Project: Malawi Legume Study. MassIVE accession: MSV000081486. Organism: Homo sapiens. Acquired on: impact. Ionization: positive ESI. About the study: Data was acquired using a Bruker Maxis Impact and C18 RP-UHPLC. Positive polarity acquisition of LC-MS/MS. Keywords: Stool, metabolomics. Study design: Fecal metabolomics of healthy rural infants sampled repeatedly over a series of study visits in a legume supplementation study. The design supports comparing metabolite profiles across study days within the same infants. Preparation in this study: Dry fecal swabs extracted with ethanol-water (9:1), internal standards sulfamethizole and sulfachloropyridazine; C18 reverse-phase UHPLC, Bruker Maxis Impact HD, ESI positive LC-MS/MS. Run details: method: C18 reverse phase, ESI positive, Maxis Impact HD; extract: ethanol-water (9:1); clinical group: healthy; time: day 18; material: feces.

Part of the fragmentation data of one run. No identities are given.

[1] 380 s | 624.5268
strong (>30%): 323.256
medium (5-30%): 324.259 622.030

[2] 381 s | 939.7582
strong (>30%): 339.222 357.232 639.489 640.491
medium (5-30%): 321.211 340.223 345.238 358.234 375.244 641.494
weak (<5%): 376.249

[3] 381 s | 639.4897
strong (>30%): 339.221 357.231 375.241 639.487
medium (5-30%): 321.210 322.219 340.221 358.233 376.244
weak (<5%): 341.232 343.146 343.209 345.243

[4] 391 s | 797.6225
strong (>30%): 355.266
medium (5-30%): 259.165 259.201 299.198 337.104 337.245 338.265 339.254 355.107 355.220 356.270 373.277 551.691 680.700 728.516 745.550 746.539 763.552 782.563 793.492 794.494 795.544

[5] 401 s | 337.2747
strong (>30%): 337.276
medium (5-30%): 91.054 95.088 121.102 137.133 147.116 245.231 319.293
weak (<5%): 109.106 111.114 112.084 122.068 149.127 150.113 162.110 189.127 265.082 298.019 313.099 318.823 335.243 335.324

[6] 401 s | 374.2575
strong (>30%): 263.240 337.206 374.260
medium (5-30%): 85.102 89.056 100.112 110.107 112.030 117.073 131.003 148.140 151.114 181.158 197.121 206.127 223.049 229.196 243.148 337.272 338.253 341.764 355.317

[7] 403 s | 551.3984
strong (>30%): 374.259 374.761
medium (5-30%): 131.003 149.010 197.121 206.126 337.206 338.216 355.215 375.265 551.404
weak (<5%): 95.085 263.239 319.195 394.773

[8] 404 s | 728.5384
strong (>30%): 377.267
medium (5-30%): 374.259 374.761 378.271 551.398 551.899
weak (<5%): 337.206 375.262 552.401

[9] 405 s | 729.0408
strong (>30%): 377.267
medium (5-30%): 337.206 374.260 374.760 378.271 551.402 551.903

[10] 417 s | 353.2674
strong (>30%): 353.266
medium (5-30%): 95.083 113.027 149.098 163.146 183.183 184.074 194.172 241.156 256.243 270.129 324.313 331.298 338.348
weak (<5%): 117.079 133.100 186.994 203.138 230.135 296.148 308.904 331.265

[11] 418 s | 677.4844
strong (>30%): 677.482
medium (5-30%): 133.973 184.076 198.842 284.292 293.212 312.301 321.323 337.095 348.239 366.276 367.222 522.504 536.545 537.479 538.418 538.525 539.486 540.526 556.333 674.523 675.536

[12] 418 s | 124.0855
strong (>30%): 124.087
medium (5-30%): 97.077
weak (<5%): 107.058 107.086

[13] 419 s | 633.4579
strong (>30%): 633.460
medium (5-30%): 130.088 158.094 356.247 409.191 468.222 482.696 563.597 630.502
weak (<5%): 97.063 138.127 198.076 206.042 221.921 315.970 316.956 331.218 354.179 449.753 451.899 570.288 574.783

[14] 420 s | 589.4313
strong (>30%): 589.431
medium (5-30%): 80.949 107.087 125.032 157.061 180.098 187.110 225.110 299.139 302.160 343.127 343.166 385.893 423.738 452.230 454.168 587.404
weak (<5%): 96.922 303.165 313.207 413.989 414.956

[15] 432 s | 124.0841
strong (>30%): 124.086
medium (5-30%): 115.969
weak (<5%): 99.949

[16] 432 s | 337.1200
strong (>30%): 83.085 95.084 97.104 111.119 121.102 148.990 149.142 183.068 189.014 190.987 211.099 217.131 218.908 223.095 230.053 241.059 265.257 287.186 291.109 318.024 335.166 335.344

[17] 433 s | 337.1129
strong (>30%): 114.037 143.953 161.070 163.118 180.083 185.027 189.005 191.000 193.168 217.987 229.032 236.910 257.089 265.267 292.267 303.281 319.303 329.776 335.191 335.253 335.310 335.342

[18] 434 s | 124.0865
strong (>30%): 124.088
medium (5-30%): 82.064 95.084
weak (<5%): 84.043

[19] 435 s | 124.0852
strong (>30%): 124.086
weak (<5%): 83.059 84.043

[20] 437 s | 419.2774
strong (>30%): 419.277
medium (5-30%): 90.974 98.102 128.951 139.109 141.165 154.994 155.011 175.127 182.151 209.098 222.961 302.866 303.290 319.014 350.970 358.259 360.273 376.293 379.054 401.340 415.221

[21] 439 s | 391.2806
strong (>30%): 391.286
medium (5-30%): 124.037 147.059 154.992 179.029 184.085 185.064 200.202 224.976 242.149 247.144 308.057 322.241 335.215 360.136 376.377 389.233

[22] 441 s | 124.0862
strong (>30%): 124.087
medium (5-30%): 123.089
weak (<5%): 123.966

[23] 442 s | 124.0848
strong (>30%): 124.086
medium (5-30%): 83.058
weak (<5%): 116.972

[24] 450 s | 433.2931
strong (>30%): 433.294
medium (5-30%): 103.059 125.098 134.029 151.110 153.938 159.998 166.091 217.078 226.961 265.257 298.346 313.278 347.139 349.198 349.230 354.217 390.168 390.393 392.200 412.822 431.267

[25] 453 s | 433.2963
strong (>30%): 433.298
medium (5-30%): 120.085 121.082 147.070 166.091 167.096 168.075 197.107 333.110 340.680 376.326 384.217 399.296 411.310 430.338 431.250 431.308 431.359
weak (<5%): 132.051 237.115 272.212 303.233

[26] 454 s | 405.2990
strong (>30%): 405.301
medium (5-30%): 360.319
weak (<5%): 93.066 109.102 123.090 125.059 205.033 272.132 277.262 302.836 303.227 317.193 339.224 340.213 340.848 346.412 348.166 357.230 361.292 361.339 386.287 399.189

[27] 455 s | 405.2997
strong (>30%): 360.328 405.300
medium (5-30%): 120.081 123.037 135.115 303.233 321.142 339.214 340.231 349.282 403.194 403.302
weak (<5%): 184.071 248.982 250.174 281.128 321.210 355.313 357.191 360.408 361.331 383.186

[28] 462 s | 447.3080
strong (>30%): 385.248 447.307
medium (5-30%): 80.948 155.085 184.944 201.162 217.052 223.127 249.162 269.926 276.949 278.279 314.170 349.347 381.291 388.252 389.162 437.167 445.225

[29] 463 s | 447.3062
strong (>30%): 447.311
medium (5-30%): 80.946 82.943 97.102 117.054 151.987 181.037 278.290 279.125 314.932 335.870 337.270 408.265 408.375 429.297 445.248
weak (<5%): 195.049 226.946 342.180

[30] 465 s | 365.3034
strong (>30%): 365.300
medium (5-30%): 138.053 149.024 150.027 153.053 158.963 167.038 169.034 184.897 189.018 224.999 226.940 231.091 245.112 263.122 270.283 279.088 293.283 309.132 336.896 351.171 363.297
